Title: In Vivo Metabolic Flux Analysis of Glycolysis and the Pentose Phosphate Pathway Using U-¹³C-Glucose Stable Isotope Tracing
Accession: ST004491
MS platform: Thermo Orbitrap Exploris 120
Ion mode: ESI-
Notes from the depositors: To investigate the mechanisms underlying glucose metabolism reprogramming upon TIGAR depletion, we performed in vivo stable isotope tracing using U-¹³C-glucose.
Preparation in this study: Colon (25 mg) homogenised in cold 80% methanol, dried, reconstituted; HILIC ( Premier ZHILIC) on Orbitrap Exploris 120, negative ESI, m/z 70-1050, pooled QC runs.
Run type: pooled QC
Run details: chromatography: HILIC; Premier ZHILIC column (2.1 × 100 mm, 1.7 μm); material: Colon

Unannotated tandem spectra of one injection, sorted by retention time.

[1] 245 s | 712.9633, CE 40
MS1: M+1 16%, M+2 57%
| m/z | rel. int. |
|---|---|
| 59.0140 | 4 |
| 141.0171 | 4 |
| 201.0713 | 44 |
| 202.0788 | 100 |
| 203.0870 | 95 |
| 204.9713 | 2 |
| 219.0821 | 3 |
| 246.9817 | 3 |

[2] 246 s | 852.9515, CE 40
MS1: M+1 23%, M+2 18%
| m/z | rel. int. |
|---|---|
| 59.0140 | 4 |
| 141.0168 | 4 |
| 201.0715 | 44 |
| 202.0788 | 100 |
| 203.0305 | 3 |
| 203.0870 | 98 |
| 219.0826 | 3 |
| 246.9824 | 6 |
| 410.9866 | 3 |

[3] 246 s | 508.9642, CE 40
| m/z | rel. int. |
|---|---|
| 59.0140 | 12 |
| 141.0170 | 13 |
| 201.0715 | 50 |
| 202.0788 | 100 |
| 203.0872 | 95 |
| 246.9822 | 4 |
| 328.9839 | 3 |

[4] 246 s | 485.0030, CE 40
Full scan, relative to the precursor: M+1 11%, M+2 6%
| m/z | rel. int. |
|---|---|
| 59.0139 | 9 |
| 141.0169 | 8 |
| 201.0719 | 43 |
| 202.0788 | 99 |
| 203.0872 | 100 |
| 219.0818 | 2 |

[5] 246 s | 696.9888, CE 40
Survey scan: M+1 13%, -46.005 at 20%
| m/z | rel. int. |
|---|---|
| 59.0140 | 4 |
| 141.0176 | 2 |
| 201.0714 | 45 |
| 202.0788 | 99 |
| 203.0870 | 100 |
| 246.9807 | 4 |
| 270.9425 | 3 |
| 328.9839 | 3 |

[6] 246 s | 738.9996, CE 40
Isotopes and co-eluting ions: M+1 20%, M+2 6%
| m/z | rel. int. |
|---|---|
| 59.0138 | 8 |
| 141.0168 | 11 |
| 201.0718 | 35 |
| 202.0788 | 96 |
| 203.0870 | 100 |
| 246.9813 | 16 |
| 328.9843 | 8 |
| 410.9872 | 10 |
| 492.9911 | 3 |

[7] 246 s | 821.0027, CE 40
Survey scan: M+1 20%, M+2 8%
| m/z | rel. int. |
|---|---|
| 59.0140 | 5 |
| 141.0172 | 5 |
| 201.0715 | 41 |
| 202.0582 | 2 |
| 202.0788 | 100 |
| 203.0869 | 94 |
| 219.0812 | 3 |
| 246.9815 | 7 |
| 328.9840 | 3 |
| 410.9889 | 5 |
| 492.9977 | 2 |

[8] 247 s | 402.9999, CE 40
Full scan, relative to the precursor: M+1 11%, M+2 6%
| m/z | rel. int. |
|---|---|
| 59.0138 | 11 |
| 116.9726 | 3 |
| 141.0173 | 9 |
| 201.0714 | 40 |
| 202.0788 | 98 |
| 203.0871 | 100 |

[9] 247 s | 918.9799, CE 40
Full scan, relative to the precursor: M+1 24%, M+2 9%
| m/z | rel. int. |
|---|---|
| 141.0173 | 2 |
| 201.0714 | 40 |
| 202.0788 | 90 |
| 203.0870 | 100 |
| 246.9825 | 5 |
| 410.9845 | 2 |

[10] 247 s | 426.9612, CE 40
| m/z | rel. int. |
|---|---|
| 59.0139 | 14 |
| 141.0169 | 13 |
| 201.0715 | 41 |
| 202.0536 | 3 |
| 202.0788 | 100 |
| 203.0871 | 98 |
| 219.0819 | 3 |
| 223.0217 | 2 |
| 246.9811 | 8 |

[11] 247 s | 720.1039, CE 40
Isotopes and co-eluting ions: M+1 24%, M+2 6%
| m/z | rel. int. |
|---|---|
| 52.9585 | 3 |
| 59.0139 | 6 |
| 61.9321 | 3 |
| 64.0176 | 3 |
| 141.0172 | 3 |
| 201.0716 | 39 |
| 202.0788 | 94 |
| 203.0503 | 5 |
| 203.0870 | 100 |
| 246.9824 | 8 |
| 316.9057 | 4 |
| 328.9884 | 5 |
| 410.9857 | 3 |
| 414.8784 | 3 |
| 514.5967 | 3 |
| 582.4642 | 3 |

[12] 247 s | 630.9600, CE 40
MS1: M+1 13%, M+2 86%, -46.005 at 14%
| m/z | rel. int. |
|---|---|
| 141.0168 | 4 |
| 201.0717 | 34 |
| 202.0788 | 100 |
| 203.0495 | 4 |
| 203.0869 | 97 |
| 246.9814 | 4 |
| 306.7231 | 3 |
| 428.8887 | 3 |
| 626.6523 | 3 |

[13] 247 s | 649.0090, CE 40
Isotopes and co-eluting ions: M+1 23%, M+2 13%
| m/z | rel. int. |
|---|---|
| 59.0139 | 16 |
| 116.9726 | 5 |
| 122.1329 | 3 |
| 141.0170 | 20 |
| 201.0712 | 37 |
| 202.0788 | 100 |
| 203.0866 | 95 |
| 203.1105 | 6 |
| 222.9378 | 4 |
| 223.0202 | 4 |
| 256.7585 | 3 |
| 304.9418 | 4 |
| 305.0244 | 4 |
| 386.9427 | 6 |
| 614.7905 | 3 |

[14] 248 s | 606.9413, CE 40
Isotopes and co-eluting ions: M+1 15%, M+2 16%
| m/z | rel. int. |
|---|---|
| 59.0141 | 9 |
| 128.1270 | 3 |
| 141.0174 | 9 |
| 192.9254 | 3 |
| 201.0716 | 42 |
| 202.0788 | 100 |
| 203.0870 | 86 |
| 214.0765 | 3 |
| 218.8401 | 3 |
| 246.9818 | 10 |
| 294.9148 | 3 |
| 328.9840 | 6 |
| 480.3125 | 3 |

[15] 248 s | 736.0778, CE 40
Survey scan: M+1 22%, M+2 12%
| m/z | rel. int. |
|---|---|
| 59.0139 | 5 |
| 106.0903 | 3 |
| 141.0172 | 6 |
| 201.0711 | 44 |
| 202.0788 | 100 |
| 203.0872 | 94 |
| 246.9814 | 6 |
| 328.9864 | 5 |
| 354.2554 | 3 |
| 410.9862 | 5 |
| 447.0313 | 3 |
| 594.3798 | 3 |
| 697.6965 | 3 |

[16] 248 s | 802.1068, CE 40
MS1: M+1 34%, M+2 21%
| m/z | rel. int. |
|---|---|
| 59.0139 | 4 |
| 141.0170 | 8 |
| 201.0714 | 44 |
| 202.0788 | 100 |
| 203.0502 | 4 |
| 203.0873 | 93 |
| 246.9832 | 6 |
| 410.9873 | 5 |

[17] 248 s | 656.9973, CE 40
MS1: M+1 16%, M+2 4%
| m/z | rel. int. |
|---|---|
| 59.0140 | 12 |
| 60.0620 | 3 |
| 73.0875 | 3 |
| 141.0169 | 19 |
| 201.0714 | 36 |
| 202.0788 | 100 |
| 203.0872 | 90 |
| 246.9812 | 24 |
| 328.9854 | 19 |
| 396.8525 | 3 |
| 410.9891 | 10 |

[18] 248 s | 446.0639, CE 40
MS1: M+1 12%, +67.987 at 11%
| m/z | rel. int. |
|---|---|
| 106.9842 | 3 |
| 118.0510 | 9 |
| 144.8657 | 3 |
| 200.0552 | 4 |
| 201.0712 | 45 |
| 202.0788 | 100 |
| 203.0870 | 96 |
| 243.2466 | 3 |

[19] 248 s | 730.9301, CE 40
| m/z | rel. int. |
|---|---|
| 59.0141 | 8 |
| 141.0174 | 8 |
| 201.0331 | 3 |
| 201.0714 | 41 |
| 202.0538 | 3 |
| 202.0788 | 100 |
| 203.0871 | 87 |
| 386.9474 | 5 |
| 476.2328 | 3 |

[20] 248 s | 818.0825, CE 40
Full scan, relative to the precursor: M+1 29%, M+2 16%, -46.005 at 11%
| m/z | rel. int. |
|---|---|
| 55.0104 | 3 |
| 59.0141 | 4 |
| 141.0171 | 5 |
| 172.8908 | 3 |
| 201.0714 | 38 |
| 202.0788 | 93 |
| 203.0531 | 4 |
| 203.0871 | 100 |
| 229.8779 | 3 |
| 246.9814 | 8 |

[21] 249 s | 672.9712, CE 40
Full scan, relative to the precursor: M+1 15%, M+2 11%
| m/z | rel. int. |
|---|---|
| 59.0140 | 12 |
| 141.0170 | 19 |
| 201.0712 | 39 |
| 202.0788 | 100 |
| 203.0869 | 93 |
| 246.9812 | 24 |
| 328.9838 | 15 |
| 410.9891 | 12 |
| 502.4672 | 3 |

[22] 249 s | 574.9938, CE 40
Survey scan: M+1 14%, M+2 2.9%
| m/z | rel. int. |
|---|---|
| 59.0138 | 18 |
| 141.0175 | 16 |
| 201.0717 | 48 |
| 202.0543 | 3 |
| 202.0788 | 100 |
| 203.0871 | 95 |
| 246.9827 | 23 |
| 328.9846 | 22 |
| 410.9861 | 4 |

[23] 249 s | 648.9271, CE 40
| m/z | rel. int. |
|---|---|
| 56.9303 | 3 |
| 59.0142 | 10 |
| 62.0435 | 3 |
| 116.9724 | 3 |
| 141.0174 | 14 |
| 197.1924 | 3 |
| 201.0714 | 36 |
| 202.0788 | 100 |
| 202.1027 | 5 |
| 203.0873 | 95 |
| 222.9371 | 4 |
| 304.9398 | 3 |
| 305.0287 | 5 |
| 606.9252 | 3 |

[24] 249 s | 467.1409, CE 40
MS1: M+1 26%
| m/z | rel. int. |
|---|---|
| 201.0715 | 31 |
| 202.0788 | 100 |
| 203.0871 | 94 |
| 428.8148 | 2 |
| 467.1463 | 6 |

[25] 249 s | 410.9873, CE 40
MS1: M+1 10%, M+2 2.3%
| m/z | rel. int. |
|---|---|
| 50.0435 | 3 |
| 59.0139 | 35 |
| 74.0039 | 3 |
| 103.0470 | 3 |
| 141.0169 | 26 |
| 201.0715 | 41 |
| 202.0788 | 100 |
| 203.0870 | 90 |
| 246.9818 | 38 |
| 295.1738 | 3 |
| 328.9851 | 9 |

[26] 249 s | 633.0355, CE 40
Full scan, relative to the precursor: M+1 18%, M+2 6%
| m/z | rel. int. |
|---|---|
| 59.0140 | 17 |
| 68.0516 | 3 |
| 116.9723 | 4 |
| 141.0175 | 24 |
| 201.0721 | 31 |
| 202.0788 | 100 |
| 203.0525 | 3 |
| 203.0875 | 77 |
| 223.0202 | 5 |
| 305.0233 | 4 |
| 444.4510 | 3 |
| 501.0654 | 3 |
| 506.1772 | 3 |

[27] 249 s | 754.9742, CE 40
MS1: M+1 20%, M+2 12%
| m/z | rel. int. |
|---|---|
| 52.0570 | 3 |
| 59.0141 | 8 |
| 141.0175 | 10 |
| 201.0717 | 40 |
| 202.0788 | 100 |
| 203.0870 | 84 |
| 213.2069 | 3 |
| 246.9810 | 16 |
| 328.9863 | 10 |
| 329.1342 | 3 |
| 410.9885 | 10 |

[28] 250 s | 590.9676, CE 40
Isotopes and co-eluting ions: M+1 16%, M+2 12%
| m/z | rel. int. |
|---|---|
| 59.0139 | 16 |
| 141.0172 | 15 |
| 201.0712 | 40 |
| 202.0788 | 100 |
| 203.0872 | 94 |
| 219.0846 | 3 |
| 246.9811 | 19 |
| 324.9237 | 4 |
| 328.9859 | 19 |

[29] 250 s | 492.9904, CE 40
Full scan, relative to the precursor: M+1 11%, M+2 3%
| m/z | rel. int. |
|---|---|
| 59.0139 | 17 |
| 141.0177 | 14 |
| 201.0716 | 41 |
| 202.0788 | 100 |
| 203.0873 | 98 |
| 245.8418 | 3 |
| 246.9828 | 17 |
| 328.9869 | 11 |
| 423.7627 | 3 |

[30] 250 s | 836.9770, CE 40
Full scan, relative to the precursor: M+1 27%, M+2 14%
| m/z | rel. int. |
|---|---|
| 59.0140 | 6 |
| 109.0638 | 3 |
| 141.0173 | 10 |
| 201.0716 | 40 |
| 202.0788 | 100 |
| 203.0505 | 6 |
| 203.0870 | 98 |
| 221.0648 | 3 |
| 246.9819 | 10 |
| 279.3440 | 3 |
| 328.9837 | 5 |
| 410.9885 | 9 |

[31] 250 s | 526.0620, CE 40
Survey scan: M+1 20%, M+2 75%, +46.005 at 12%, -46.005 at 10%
| m/z | rel. int. |
|---|---|
| 71.9612 | 3 |
| 169.8382 | 3 |
| 201.0718 | 37 |
| 202.0788 | 100 |
| 203.0868 | 88 |
| 465.7034 | 4 |

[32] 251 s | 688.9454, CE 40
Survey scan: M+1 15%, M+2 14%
| m/z | rel. int. |
|---|---|
| 59.0140 | 9 |
| 141.0171 | 4 |
| 201.0712 | 50 |
| 202.0788 | 100 |
| 203.0867 | 94 |
| 246.9820 | 14 |
| 252.1663 | 4 |
| 328.9870 | 9 |
| 410.9917 | 5 |
| 551.1636 | 3 |

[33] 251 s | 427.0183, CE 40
| m/z | rel. int. |
|---|---|
| 59.0139 | 33 |
| 78.0025 | 3 |
| 115.9449 | 3 |
| 141.0170 | 28 |
| 201.0716 | 36 |
| 202.0788 | 100 |
| 203.0870 | 89 |
| 223.0180 | 3 |
| 246.9811 | 13 |
| 330.7725 | 3 |
| 403.3893 | 4 |

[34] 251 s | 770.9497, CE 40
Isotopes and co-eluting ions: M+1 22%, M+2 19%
| m/z | rel. int. |
|---|---|
| 59.0140 | 7 |
| 71.9920 | 3 |
| 141.0179 | 6 |
| 201.0715 | 44 |
| 202.0788 | 97 |
| 203.0516 | 3 |
| 203.0868 | 100 |
| 246.9823 | 7 |
| 315.3636 | 3 |
| 328.9854 | 6 |
| 410.9888 | 5 |
| 514.4692 | 3 |
| 695.0861 | 3 |
| 764.1427 | 3 |

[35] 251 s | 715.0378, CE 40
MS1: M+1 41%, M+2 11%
| m/z | rel. int. |
|---|---|
| 59.0140 | 8 |
| 141.0178 | 10 |
| 201.0721 | 35 |
| 202.0788 | 100 |
| 203.0868 | 94 |
| 305.0242 | 4 |

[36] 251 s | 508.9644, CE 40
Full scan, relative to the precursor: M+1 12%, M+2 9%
| m/z | rel. int. |
|---|---|
| 59.0141 | 14 |
| 64.0372 | 3 |
| 141.0173 | 16 |
| 201.0714 | 46 |
| 202.0583 | 2 |
| 202.0788 | 100 |
| 203.0867 | 85 |
| 228.9486 | 3 |
| 246.9819 | 6 |
| 328.9847 | 6 |

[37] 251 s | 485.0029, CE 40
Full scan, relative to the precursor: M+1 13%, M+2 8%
| m/z | rel. int. |
|---|---|
| 59.0140 | 15 |
| 116.9723 | 4 |
| 141.0171 | 14 |
| 191.0888 | 3 |
| 201.0716 | 41 |
| 202.0788 | 99 |
| 203.0869 | 100 |
| 287.6872 | 3 |
| 403.2171 | 3 |

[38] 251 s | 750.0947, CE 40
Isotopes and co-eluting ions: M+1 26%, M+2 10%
| m/z | rel. int. |
|---|---|
| 59.0138 | 8 |
| 130.8829 | 3 |
| 141.0174 | 9 |
| 201.0719 | 35 |
| 202.0788 | 100 |
| 202.1028 | 6 |
| 203.0869 | 100 |
| 246.9818 | 13 |
| 255.0476 | 3 |
| 324.9489 | 3 |
| 328.9860 | 11 |
| 337.3850 | 3 |
| 410.6562 | 3 |
| 500.9593 | 3 |

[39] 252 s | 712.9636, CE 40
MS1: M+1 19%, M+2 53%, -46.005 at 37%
| m/z | rel. int. |
|---|---|
| 141.0174 | 5 |
| 201.0720 | 42 |
| 202.0788 | 100 |
| 203.0870 | 90 |
| 221.7774 | 4 |
| 246.9848 | 4 |
| 328.9841 | 4 |

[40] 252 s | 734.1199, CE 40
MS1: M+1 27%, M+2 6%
| m/z | rel. int. |
|---|---|
| 59.0138 | 6 |
| 141.0170 | 6 |
| 201.0714 | 36 |
| 202.0788 | 97 |
| 203.0870 | 100 |
| 213.1156 | 3 |
| 246.9818 | 9 |
| 328.9816 | 7 |
| 421.0956 | 3 |
| 472.4832 | 3 |
| 715.3694 | 3 |

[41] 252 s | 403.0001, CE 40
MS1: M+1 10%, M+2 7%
| m/z | rel. int. |
|---|---|
| 59.0140 | 15 |
| 116.9730 | 6 |
| 141.0166 | 15 |
| 187.0377 | 3 |
| 201.0715 | 38 |
| 202.0587 | 2 |
| 202.0788 | 100 |
| 203.0872 | 100 |

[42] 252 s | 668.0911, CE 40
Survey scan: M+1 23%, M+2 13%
| m/z | rel. int. |
|---|---|
| 59.0141 | 8 |
| 141.0173 | 8 |
| 186.1697 | 3 |
| 201.0716 | 35 |
| 202.0788 | 100 |
| 203.0871 | 89 |
| 246.9818 | 12 |
| 328.9840 | 7 |
| 439.9848 | 3 |

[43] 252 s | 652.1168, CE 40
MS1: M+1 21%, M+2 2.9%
| m/z | rel. int. |
|---|---|
| 59.0142 | 4 |
| 141.0190 | 4 |
| 175.1315 | 3 |
| 201.0719 | 32 |
| 202.0788 | 96 |
| 202.1030 | 5 |
| 203.0871 | 100 |
| 246.9819 | 8 |
| 328.9844 | 9 |
| 401.3793 | 3 |
| 461.6620 | 3 |
| 522.8824 | 3 |

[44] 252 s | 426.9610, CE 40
| m/z | rel. int. |
|---|---|
| 59.0138 | 19 |
| 141.0171 | 21 |
| 181.0485 | 4 |
| 201.0716 | 32 |
| 202.0788 | 100 |
| 203.0871 | 81 |
| 246.9819 | 7 |
| 290.2765 | 3 |

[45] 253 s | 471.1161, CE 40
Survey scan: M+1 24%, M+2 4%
| m/z | rel. int. |
|---|---|
| 99.0100 | 4 |
| 167.1170 | 3 |
| 175.9466 | 3 |
| 201.0715 | 38 |
| 202.0788 | 99 |
| 203.0870 | 100 |
| 214.0849 | 3 |
| 434.8255 | 3 |
| 445.9978 | 3 |

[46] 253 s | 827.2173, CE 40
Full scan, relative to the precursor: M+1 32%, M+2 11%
| m/z | rel. int. |
|---|---|
| 59.0138 | 6 |
| 141.0172 | 9 |
| 201.0719 | 45 |
| 202.0788 | 98 |
| 203.0868 | 100 |
| 246.9821 | 13 |
| 328.9845 | 6 |
| 410.9915 | 4 |

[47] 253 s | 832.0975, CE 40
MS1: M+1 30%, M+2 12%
| m/z | rel. int. |
|---|---|
| 59.0140 | 7 |
| 93.0154 | 3 |
| 103.0650 | 3 |
| 141.0170 | 4 |
| 201.0718 | 37 |
| 202.0580 | 2 |
| 202.0788 | 100 |
| 203.0871 | 88 |
| 246.9814 | 10 |
| 259.1846 | 3 |
| 328.9845 | 6 |
| 486.8983 | 3 |

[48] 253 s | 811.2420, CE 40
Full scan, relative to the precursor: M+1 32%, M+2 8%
| m/z | rel. int. |
|---|---|
| 59.0140 | 8 |
| 74.9608 | 3 |
| 141.0171 | 3 |
| 178.0236 | 3 |
| 201.0716 | 40 |
| 202.0788 | 100 |
| 203.0868 | 95 |
| 210.1396 | 3 |
| 246.9817 | 9 |
| 328.9850 | 7 |
| 410.9865 | 4 |
| 515.8420 | 3 |

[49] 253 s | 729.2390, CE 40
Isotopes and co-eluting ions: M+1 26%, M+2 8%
| m/z | rel. int. |
|---|---|
| 59.0141 | 8 |
| 74.0082 | 3 |
| 141.0177 | 5 |
| 201.0720 | 43 |
| 202.0788 | 100 |
| 203.0870 | 94 |
| 246.9818 | 9 |
| 328.9871 | 8 |
| 475.2990 | 3 |
| 589.5146 | 3 |

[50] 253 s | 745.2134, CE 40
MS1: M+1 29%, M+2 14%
| m/z | rel. int. |
|---|---|
| 59.0140 | 10 |
| 86.0726 | 4 |
| 141.0172 | 7 |
| 201.0715 | 31 |
| 202.0559 | 7 |
| 202.0788 | 100 |
| 202.1028 | 5 |
| 203.0867 | 98 |
| 246.9809 | 9 |
| 312.3246 | 4 |
| 328.9857 | 7 |
| 425.8821 | 3 |

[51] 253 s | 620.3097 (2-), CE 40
| m/z | rel. int. |
|---|---|
| 51.3375 | 3 |
| 55.8271 | 3 |
| 62.2828 | 3 |
| 111.5068 | 3 |
| 197.6440 | 3 |
| 201.0715 | 40 |
| 202.0565 | 3 |
| 202.0788 | 100 |
| 203.0528 | 3 |
| 203.0870 | 85 |
| 605.3099 | 7 |
| 605.8080 | 4 |
